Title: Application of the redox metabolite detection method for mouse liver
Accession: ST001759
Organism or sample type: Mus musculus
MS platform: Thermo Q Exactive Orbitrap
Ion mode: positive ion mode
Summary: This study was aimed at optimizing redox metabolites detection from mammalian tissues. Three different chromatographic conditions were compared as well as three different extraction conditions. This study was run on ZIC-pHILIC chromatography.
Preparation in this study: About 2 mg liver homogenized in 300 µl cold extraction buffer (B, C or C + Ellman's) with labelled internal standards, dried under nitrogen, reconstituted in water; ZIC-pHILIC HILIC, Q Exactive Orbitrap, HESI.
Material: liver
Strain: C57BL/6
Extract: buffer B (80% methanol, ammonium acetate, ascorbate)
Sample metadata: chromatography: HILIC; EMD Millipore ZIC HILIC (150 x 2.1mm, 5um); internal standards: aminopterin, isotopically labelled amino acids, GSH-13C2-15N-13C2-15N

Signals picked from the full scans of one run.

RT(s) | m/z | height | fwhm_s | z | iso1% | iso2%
624 | 209.154 | 4.0e4 | 28 | - | - | -
624 | 145.170 | 3.6e4 | 26 | - | - | -
624 | 162.929 | 3.4e4 | 13 | - | - | -
624 | 101.060 | 3.3e4 | 13 | - | - | -
624 | 233.067 | 3.3e4 | 11 | - | - | -
624 | 96.957 | 3.1e4 | 13 | - | - | -
624 | 169.134 | 3.1e4 | 24 | - | - | -
624 | 421.321 | 2.8e4 | 26 | - | - | -
624 | 332.999 | 2.6e4 | 9 | - | - | -
624 | 115.112 | 2.6e4 | 9 | - | - | -
624 | 180.159 | 2.4e4 | 9 | - | - | -
626 | 299.121 | 1.9e5 | 13 | - | - | -
626 | 239.014 | 4.7e4 | 11 | - | - | -
626 | 153.091 | 3.4e4 | 28 | - | - | -
626 | 150.027 | 3.0e4 | 13 | - | - | -
626 | 213.016 | 2.6e4 | 13 | - | - | -
628 | 232.140 | 1.4e5 | 11 | - | - | -
628 | 262.151 | 1.3e5 | 11 | - | - | -
628 | 490.074 | 9.7e4 | 9 | - | - | -
628 | 326.127 | 6.6e4 | 13 | - | - | -
628 | 512.055 | 5.6e4 | 9 | - | - | -
628 | 167.107 | 3.0e4 | 13 | - | - | -
628 | 170.129 | 2.9e4 | 11 | - | - | -
628 | 226.159 | 2.8e4 | 13 | - | - | -
628 | 107.070 | 2.5e4 | 9 | - | - | -
631 | 185.990 | 1.4e5 | 18 | - | - | -
631 | 407.269 | 1.4e5 | 134 | - | - | -
631 | 354.139 | 1.3e5 | 20 | - | - | -
631 | 235.092 | 1.1e5 | 18 | - | - | -
631 | 292.114 | 6.5e4 | 13 | - | - | -
631 | 176.165 | 4.9e4 | 20 | - | - | -
631 | 120.966 | 4.7e4 | 15 | - | - | -
631 | 205.035 | 3.7e4 | 11 | - | - | -
631 | 157.134 | 3.4e4 | 33 | - | - | -
631 | 179.064 | 3.0e4 | 11 | - | - | -
631 | 252.123 | 2.5e4 | 9 | - | - | -
633 | 164.008 | 2.9e5 | 15 | - | - | -
633 | 283.967 | 8.3e4 | 13 | - | - | -
633 | 283.045 | 5.7e4 | 11 | - | - | -
633 | 305.027 | 5.0e4 | 9 | - | - | -
633 | 305.949 | 4.5e4 | 9 | - | - | -
633 | 573.492 | 4.4e4 | 50 | - | - | -
633 | 221.077 | 4.3e4 | 11 | - | - | -
633 | 177.958 | 3.7e4 | 15 | - | - | -
633 | 200.165 | 3.5e4 | 48 | - | - | -
633 | 374.063 | 3.5e4 | 24 | - | - | -
633 | 294.227 | 3.4e4 | 61 | - | - | -
633 | 217.082 | 3.0e4 | 9 | - | - | -
633 | 186.185 | 2.6e4 | 11 | - | - | -
635 | 424.038 | 6.0e4 | 15 | - | - | -
635 | 297.916 | 4.0e4 | 31 | - | - | -
635 | 321.952 | 3.7e4 | 9 | - | - | -
635 | 253.180 | 2.7e4 | 37 | - | - | -
635 | 379.915 | 2.7e4 | 18 | - | - | -
637 | 230.096 | 1.7e5 | 7 | - | - | -
637 | 263.124 | 1.4e5 | 13 | - | - | -
637 | 402.056 | 1.0e5 | 13 | - | - | -
637 | 268.103 | 8.0e4 | 20 | - | - | -
637 | 145.050 | 6.8e4 | 24 | - | - | -
637 | 373.911 | 6.6e4 | 15 | - | - | -
637 | 452.843 | 6.5e4 | 15 | - | - | -
637 | 430.862 | 6.3e4 | 15 | - | - | -
637 | 354.867 | 5.2e4 | 13 | - | - | -
637 | 176.962 | 5.0e4 | 18 | - | - | -
637 | 394.352 | 5.0e4 | 18 | - | - | -
637 | 260.011 | 4.6e4 | 22 | - | - | -
637 | 446.020 | 4.5e4 | 13 | - | - | -
637 | 350.326 | 4.2e4 | 102 | - | - | -
637 | 425.044 | 4.2e4 | 9 | - | - | -
637 | 312.167 | 3.6e4 | 44 | - | - | -
637 | 340.393 | 3.6e4 | 11 | - | - | -
637 | 256.263 | 3.3e4 | 39 | - | - | -
637 | 172.097 | 3.3e4 | 20 | - | - | -
637 | 350.895 | 2.9e4 | 11 | - | - | -
637 | 236.995 | 2.9e4 | 11 | - | - | -
637 | 158.922 | 2.7e4 | 11 | - | - | -
637 | 124.938 | 2.7e4 | 11 | - | - | -
639 | 204.123 | 2.7e5 | 7 | - | - | -
639 | 109.028 | 2.2e5 | 15 | - | - | -
639 | 306.094 | 1.8e5 | 18 | - | - | -
639 | 402.160 | 1.6e5 | 13 | - | - | -
639 | 305.000 | 1.6e5 | 20 | - | - | -
639 | 207.005 | 9.7e4 | 15 | - | - | -
639 | 380.858 | 8.8e4 | 15 | - | - | -
639 | 278.063 | 8.8e4 | 20 | - | - | -
639 | 126.022 | 7.4e4 | 9 | - | - | -
639 | 338.076 | 6.7e4 | 11 | - | - | -
639 | 395.058 | 5.8e4 | 15 | - | - | -
639 | 260.053 | 5.8e4 | 18 | - | - | -
639 | 275.934 | 5.5e4 | 22 | - | - | -
639 | 316.961 | 5.4e4 | 24 | - | - | -
639 | 279.686 | 5.2e4 | 20 | - | - | -
639 | 357.934 | 5.1e4 | 13 | - | - | -
639 | 580.322 | 5.0e4 | 64 | - | - | -
639 | 414.884 | 4.3e4 | 15 | - | - | -
639 | 474.825 | 4.2e4 | 11 | - | - | -
639 | 182.190 | 4.1e4 | 26 | - | - | -
639 | 195.968 | 4.1e4 | 24 | - | - | -
639 | 436.866 | 3.7e4 | 13 | - | - | -
639 | 146.081 | 3.6e4 | 20 | - | - | -
639 | 190.050 | 3.0e4 | 39 | - | - | -
639 | 372.066 | 2.9e4 | 13 | - | - | -
639 | 209.154 | 2.7e4 | 9 | - | - | -
639 | 458.848 | 2.5e4 | 13 | - | - | -
639 | 169.086 | 2.3e4 | 15 | - | - | -
639 | 480.234 | 2.3e4 | 20 | - | - | -
642 | 262.907 | 1.7e5 | 24 | - | - | -
642 | 218.984 | 1.4e5 | 74 | - | - | -
642 | 357.055 | 1.2e5 | 15 | - | - | -
642 | 203.007 | 7.2e4 | 46 | - | - | -
642 | 335.135 | 5.9e4 | 15 | - | - | -
642 | 424.960 | 5.5e4 | 15 | - | - | -
642 | 300.891 | 5.5e4 | 26 | - | - | -
642 | 543.049 | 4.8e4 | 11 | - | - | -
642 | 285.034 | 4.1e4 | 9 | - | - | -
642 | 565.030 | 3.9e4 | 11 | - | - | -
642 | 340.267 | 3.3e4 | 61 | - | - | -
644 | 631.149 | 1.9e5 | 15 | 1 | 26 | -
644 | 402.978 | 9.4e4 | 22 | - | - | -
644 | 653.131 | 8.2e4 | 11 | - | - | -
644 | 263.052 | 7.0e4 | 18 | - | - | -
644 | 382.865 | 4.5e4 | 18 | - | - | -
644 | 494.938 | 4.4e4 | 13 | - | - | -
644 | 360.996 | 4.3e4 | 13 | - | - | -
644 | 159.138 | 3.7e4 | 53 | - | - | -
644 | 300.983 | 3.5e4 | 20 | - | - | -
644 | 444.332 | 3.1e4 | 11 | - | - | -
644 | 206.067 | 3.1e4 | 48 | - | - | -
644 | 168.123 | 2.7e4 | 15 | - | - | -
646 | 276.155 | 1.5e5 | 18 | - | - | -
646 | 338.144 | 4.6e4 | 44 | - | - | -
646 | 600.519 | 3.8e4 | 37 | - | - | -
646 | 240.142 | 3.3e4 | 24 | - | - | -
646 | 437.134 | 3.3e4 | 9 | - | - | -
646 | 280.162 | 2.8e4 | 9 | - | - | -
646 | 464.144 | 2.3e4 | 9 | - | - | -
648 | 223.075 | 1.9e5 | 15 | - | - | -
648 | 527.158 | 1.1e5 | 26 | - | - | -
648 | 290.134 | 1.1e5 | 15 | - | - | -
648 | 225.016 | 8.2e4 | 20 | - | - | -
648 | 219.134 | 7.2e4 | 13 | - | - | -
648 | 127.039 | 4.9e4 | 22 | - | - | -
648 | 144.102 | 4.7e4 | 15 | - | - | -
648 | 595.041 | 4.7e4 | 9 | - | - | -
648 | 233.174 | 3.9e4 | 35 | - | - | -
648 | 240.096 | 3.5e4 | 31 | - | - | -
648 | 524.948 | 3.4e4 | 9 | - | - | -
648 | 179.064 | 3.0e4 | 11 | - | - | -
648 | 214.180 | 2.8e4 | 15 | - | - | -
648 | 154.086 | 2.3e4 | 18 | - | - | -
650 | 140.995 | 2.0e5 | 13 | - | - | -
650 | 336.105 | 1.7e5 | 15 | - | - | -
650 | 335.011 | 1.6e5 | 15 | - | - | -
650 | 346.041 | 1.4e5 | 31 | - | - | -
650 | 255.026 | 1.1e5 | 15 | - | - | -
650 | 432.988 | 1.0e5 | 15 | - | - | -
650 | 139.039 | 9.1e4 | 15 | - | - | -
650 | 191.010 | 6.6e4 | 13 | - | - | -
650 | 573.060 | 6.4e4 | 11 | - | - | -
650 | 112.050 | 6.2e4 | 31 | - | - | -
650 | 236.029 | 5.5e4 | 13 | - | - | -
650 | 603.070 | 5.4e4 | 11 | - | - | -
650 | 291.047 | 5.0e4 | 15 | - | - | -
650 | 454.970 | 4.6e4 | 9 | - | - | -
650 | 611.184 | 3.2e4 | 55 | - | - | -
650 | 332.005 | 2.9e4 | 13 | - | - | -
650 | 310.095 | 2.6e4 | 11 | - | - | -
653 | 214.047 | 1.2e5 | 18 | - | - | -
653 | 522.203 | 1.0e5 | 24 | - | - | -
653 | 290.063 | 8.6e4 | 15 | - | - | -
653 | 469.049 | 8.3e4 | 13 | - | - | -
653 | 205.082 | 7.7e4 | 15 | - | - | -
653 | 353.121 | 6.5e4 | 142 | - | - | -
653 | 408.272 | 3.9e4 | 44 | - | - | -
653 | 195.088 | 3.8e4 | 44 | - | - | -
653 | 391.006 | 3.8e4 | 11 | - | - | -
653 | 879.082 | 3.6e4 | 9 | - | - | -
653 | 209.154 | 3.6e4 | 13 | - | - | -
653 | 250.188 | 3.3e4 | 20 | - | - | -
653 | 232.169 | 3.0e4 | 20 | - | - | -
653 | 374.063 | 3.0e4 | 13 | - | - | -
653 | 380.112 | 2.9e4 | 11 | - | - | -
653 | 155.118 | 2.7e4 | 22 | - | - | -
655 | 389.132 | 2.0e5 | 18 | - | - | -
655 | 303.047 | 1.0e5 | 18 | - | - | -
655 | 252.992 | 8.8e4 | 22 | - | - | -
655 | 285.121 | 5.5e4 | 18 | - | - | -
655 | 343.040 | 5.3e4 | 13 | - | - | -
655 | 255.101 | 4.1e4 | 11 | - | - | -
655 | 194.175 | 3.8e4 | 35 | - | - | -
655 | 143.107 | 3.2e4 | 11 | - | - | -
655 | 84.044 | 3.1e4 | 13 | - | - | -
655 | 372.952 | 3.1e4 | 11 | - | - | -
655 | 173.165 | 2.8e4 | 24 | - | - | -
655 | 226.097 | 2.4e4 | 11 | - | - | -
657 | 284.197 | 1.6e5 | 91 | 1 | 18 | -
657 | 529.970 | 1.2e5 | 20 | 1 | 25 | -
657 | 74.098 | 5.4e4 | 15 | - | - | -
657 | 526.431 | 4.8e4 | 46 | - | - | -
657 | 177.055 | 4.3e4 | 197 | - | - | -
